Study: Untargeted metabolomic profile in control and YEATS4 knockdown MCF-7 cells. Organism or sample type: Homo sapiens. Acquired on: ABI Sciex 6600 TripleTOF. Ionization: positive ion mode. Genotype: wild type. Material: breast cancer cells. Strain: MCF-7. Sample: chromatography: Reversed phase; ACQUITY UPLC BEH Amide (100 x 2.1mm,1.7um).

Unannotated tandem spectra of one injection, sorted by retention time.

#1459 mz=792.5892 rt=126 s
86.0987;2, 184.0772;79, 185.0815;2, 647.5381;2, 649.5602;2, 650.5527;4, 651.5568;42, 780.5792;2, 788.6412;35, 792.5928;100

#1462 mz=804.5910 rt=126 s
184.0791;38, 621.5161;1, 745.5106;2, 796.6099;2, 804.5867;100

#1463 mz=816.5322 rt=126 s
184.0810;24, 621.5231;2, 675.5649;4, 745.5106;7, 757.5037;2, 804.5826;100

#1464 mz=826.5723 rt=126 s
44.0336;6, 143.8690;3, 161.0287;3, 184.0810;20, 193.0190;6, 643.4926;6, 757.5270;6, 767.5004;22, 778.0917;6, 808.6019;6, 816.5259;14, 816.6505;9, 823.9963;6, 826.5721;100

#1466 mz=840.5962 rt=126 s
60.0881;6, 104.1078;6, 156.9442;6, 184.0772;100, 185.0853;11, 186.0904;6, 213.1322;6, 415.9997;11, 644.4412;11, 699.5613;94, 754.5515;11, 755.5787;17, 782.5986;11, 822.6172;11

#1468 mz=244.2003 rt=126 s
55.0551;45, 69.0737;100, 79.0559;40, 81.0716;61, 83.0897;93, 93.0742;31, 95.0875;68, 97.1058;68, 100.0780;33, 107.0885;51, 111.0838;44, 114.0960;29, 121.1058;30, 180.1834;63

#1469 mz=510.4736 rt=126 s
47.0231;25, 55.0499;25, 67.0551;25, 69.0737;25, 71.0914;50, 73.0335;25, 79.0459;25, 81.0678;25, 83.0871;100, 85.0340;50, 93.0729;25, 163.1579;50, 180.1797;75, 244.2737;50

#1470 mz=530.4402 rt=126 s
53.0005;50, 85.0366;50, 122.0495;50, 135.1193;50, 142.1883;50, 152.0359;50, 153.9568;50, 155.0713;50, 166.9749;50, 178.7864;50, 217.1663;50, 232.9296;50, 341.3229;100, 510.4636;100

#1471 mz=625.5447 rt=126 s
43.0553;16, 55.9292;8, 67.0540;8, 81.0729;8, 84.1164;8, 95.0917;8, 107.0900;8, 117.0770;8, 121.1027;16, 203.1873;16, 241.9946;16, 339.2955;49, 530.4368;16, 625.5377;100

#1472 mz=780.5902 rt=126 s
184.0791;59, 780.5870;100

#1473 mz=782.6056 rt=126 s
184.0810;59, 780.5870;15, 782.6026;100

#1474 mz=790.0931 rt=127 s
184.0772;20, 649.5423;28, 782.5986;100

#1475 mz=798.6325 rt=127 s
136.0652;2, 184.0810;67, 185.0815;2, 186.0828;2, 425.4169;2, 552.2324;2, 639.5201;2, 647.5273;2, 649.5566;51, 739.5021;6, 780.5988;4, 789.6519;4, 790.5644;11, 798.6341;100

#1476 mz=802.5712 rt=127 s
86.0948;2, 146.9840;1, 179.9892;1, 184.0772;15, 185.0853;1, 446.9295;1, 619.4926;5, 661.5821;1, 739.5098;1, 743.4821;13, 759.4506;1, 784.6326;2, 798.6222;8, 802.5708;100

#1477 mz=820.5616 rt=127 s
86.0987;6, 169.0515;3, 184.0810;78, 185.0834;3, 236.9513;3, 239.1370;3, 258.0501;6, 619.4962;10, 637.4604;6, 679.5890;53, 743.4897;23, 761.4852;31, 802.5748;100, 818.0728;6

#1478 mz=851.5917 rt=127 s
139.1795;13, 139.9482;13, 165.0536;13, 177.0337;13, 183.9628;13, 184.0733;70, 489.7657;26, 679.6000;52, 761.4736;26, 802.5509;26, 819.5165;26, 820.5829;100, 821.5938;26, 833.6013;26

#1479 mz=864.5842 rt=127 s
50.9259;8, 63.9120;8, 92.0925;8, 184.0848;100, 185.0796;33, 203.9072;8, 211.1998;8, 262.0615;33, 304.3010;8, 782.0798;16, 821.5454;16, 828.5896;16, 846.5708;16, 851.5832;25

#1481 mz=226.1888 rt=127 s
53.0742;17, 55.0551;50, 57.0712;50, 67.0563;50, 69.0760;33, 81.0703;100, 83.0871;50, 93.0742;33, 95.0875;33, 97.0670;33, 121.1073;33, 124.1169;33, 156.1758;33, 180.1816;33

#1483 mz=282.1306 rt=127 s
57.0701;14, 58.0232;5, 59.0500;9, 62.0561;5, 69.0737;9, 71.0854;9, 91.0127;5, 116.1467;5, 136.0685;9, 150.0824;100, 212.2427;14, 226.1525;9, 230.2584;23, 255.0024;9

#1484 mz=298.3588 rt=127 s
61.0110;10, 74.0979;6, 75.0275;4, 136.0619;100, 145.0311;6, 150.0841;4, 298.3631;35

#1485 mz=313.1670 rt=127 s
43.0534;7, 57.0330;7, 69.0714;7, 71.0878;7, 79.0434;7, 86.0557;7, 91.0596;14, 103.0208;7, 120.0872;100, 128.0350;7, 136.0669;58, 154.0527;7, 298.3486;21, 301.8983;14

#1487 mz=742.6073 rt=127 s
53.0394;8, 75.9787;4, 86.1000;8, 100.8542;4, 167.8750;4, 184.0772;100, 185.0605;4, 186.0885;4, 282.2944;8, 599.5291;8, 600.5378;19, 601.5473;92, 683.4340;15, 724.5060;8

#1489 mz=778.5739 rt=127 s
184.0810;71, 627.5569;4, 637.5385;2, 719.4987;2, 768.5793;5, 778.5740;100

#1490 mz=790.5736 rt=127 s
184.0810;11, 649.5423;100, 778.5740;43, 790.5763;14

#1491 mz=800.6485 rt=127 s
184.0829;44, 339.3136;3, 508.3035;3, 617.4830;3, 649.5423;100, 741.4831;8, 782.6144;6, 790.5723;19, 800.6450;52

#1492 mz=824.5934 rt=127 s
86.0948;3, 161.0555;3, 165.8237;3, 175.8465;3, 182.0654;3, 184.0791;28, 185.0853;3, 200.8105;3, 617.4795;7, 741.4716;10, 765.5161;20, 800.6291;41, 806.5970;13, 824.5854;100

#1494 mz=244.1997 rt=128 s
55.0551;23, 67.0563;27, 69.0725;41, 79.0571;30, 81.0729;61, 83.0897;100, 93.0729;26, 95.0875;43, 97.1044;37, 107.0870;40, 121.1073;30, 124.1185;21, 163.1561;19, 180.1816;32

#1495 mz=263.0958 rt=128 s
58.9950;24, 69.0725;24, 81.0729;36, 83.0884;36, 86.0061;77, 93.0715;36, 95.0862;24, 97.1003;36, 117.0587;24, 121.1042;24, 130.0673;48, 132.0171;100, 158.0890;36, 174.0452;60

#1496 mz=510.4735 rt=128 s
49.9249;12, 60.0794;12, 85.0327;24, 97.8690;12, 132.0155;35, 150.0307;12, 166.0283;12, 167.2183;12, 174.0415;12, 189.1956;12, 191.1842;12, 199.7881;12, 339.3162;24, 510.4667;100

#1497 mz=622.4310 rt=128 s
57.9718;20, 93.0525;20, 127.1254;20, 184.0791;100, 229.2912;20, 232.1817;20, 238.2251;20, 267.7363;40, 281.8341;20, 325.7496;20, 338.2944;40, 442.3185;40, 510.4731;60, 622.4309;100
